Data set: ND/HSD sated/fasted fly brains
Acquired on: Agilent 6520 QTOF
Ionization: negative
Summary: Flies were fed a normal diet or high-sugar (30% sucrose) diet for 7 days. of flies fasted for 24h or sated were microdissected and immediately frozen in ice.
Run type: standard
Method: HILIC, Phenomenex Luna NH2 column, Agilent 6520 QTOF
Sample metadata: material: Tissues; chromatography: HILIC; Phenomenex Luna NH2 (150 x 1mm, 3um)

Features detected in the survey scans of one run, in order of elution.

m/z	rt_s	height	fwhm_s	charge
1030.008	1628	6.7e2	18	-
206.998	1628	6.1e2	10	-
176.932	1629	1.4e3	8	-
374.857	1629	1.0e3	19	-
276.880	1629	9.4e2	48	-
640.782	1629	8.5e2	72	-
312.984	1629	8.0e2	59	-
716.768	1629	7.1e2	11	-
604.812	1629	6.0e2	50	-
373.861	1629	5.6e2	7	-
392.856	1629	5.6e2	26	-
150.938	1630	1.1e3	7	-
700.792	1630	1.0e3	8	-
212.916	1630	9.6e2	57	-
681.791	1630	8.9e2	40	-
356.997	1630	8.0e2	51	-
699.801	1630	7.7e2	16	-
544.850	1630	7.6e2	18	-
708.776	1630	7.2e2	51	-
581.818	1630	7.0e2	11	-
177.044	1630	6.8e2	12	-
320.886	1630	6.8e2	49	-
864.737	1630	6.7e2	99	-
682.790	1631	1.3e3	55	1
595.793	1631	1.0e3	14	-
276.929	1631	9.3e2	12	-
343.993	1631	8.6e2	9	-
332.900	1631	7.7e2	11	-
581.812	1631	7.3e2	50	-
544.844	1631	7.0e2	45	-
175.959	1631	6.3e2	20	-
114.926	1632	1.0e3	39	-
315.255	1632	6.1e2	21	-
315.028	1633	1.2e3	5	-
208.070	1633	1.0e3	16	-
379.908	1633	1.0e3	56	-
330.851	1633	6.9e2	8	-
621.821	1633	6.9e2	8	-
117.002	1633	6.8e2	14	-
623.825	1633	6.7e2	47	-
330.916	1634	1.2e3	19	-
275.881	1634	1.1e3	48	-
226.012	1634	7.7e2	4	-
521.849	1635	6.8e2	23	-
459.830	1635	6.8e2	60	-
492.807	1635	6.2e2	10	-
698.763	1635	5.8e2	10	-
211.927	1635	5.5e2	7	-
582.813	1635	5.4e2	17	-
364.890	1636	1.3e3	57	-
416.270	1636	1.2e3	58	-
150.941	1636	8.4e2	7	-
432.836	1636	8.2e2	37	-
314.901	1637	1.3e3	6	-
701.793	1637	6.0e2	10	-
196.904	1638	1.4e3	21	-
226.009	1638	1.0e3	12	-
319.888	1638	7.9e2	52	-
742.757	1638	6.1e2	10	-
461.305	1638	5.6e2	22	-
397.044	1639	6.3e2	5	-
596.812	1640	1.2e3	5	-
630.794	1640	9.2e2	133	-
285.050	1640	9.2e2	38	-
253.020	1640	8.9e2	39	-
330.978	1640	8.2e2	5	-
492.800	1640	6.9e2	39	-
674.794	1640	6.1e2	11	-
138.934	1641	9.7e2	8	-
380.970	1641	7.3e2	12	-
690.763	1641	5.6e2	6	-
593.782	1642	6.2e2	44	-
595.785	1643	1.1e3	8	-
551.817	1643	9.9e2	109	-
312.981	1643	5.5e2	12	-
137.935	1644	1.3e3	7	-
699.794	1644	6.1e2	53	-
442.013	1645	1.1e3	15	-
330.910	1645	1.0e3	21	-
174.062	1645	7.0e2	8	-
330.987	1645	6.9e2	11	-
313.906	1645	5.9e2	8	-
330.847	1645	5.6e2	9	-
285.097	1647	8.3e2	23	-
209.932	1647	8.2e2	9	-
417.075	1647	7.9e2	10	-
439.113	1648	1.3e3	20	-
435.083	1648	1.1e3	26	-
227.201	1648	6.9e2	14	-
291.085	1649	1.0e3	57	-
478.837	1649	7.2e2	16	-
247.046	1649	5.8e2	8	-
196.901	1650	1.3e3	9	-
285.047	1650	1.0e3	27	-
317.891	1650	8.1e2	26	-
314.903	1651	1.0e3	27	-
517.096	1651	5.8e2	23	-
554.813	1652	1.2e3	13	-
174.059	1652	1.1e3	38	-
358.878	1652	9.6e2	38	-
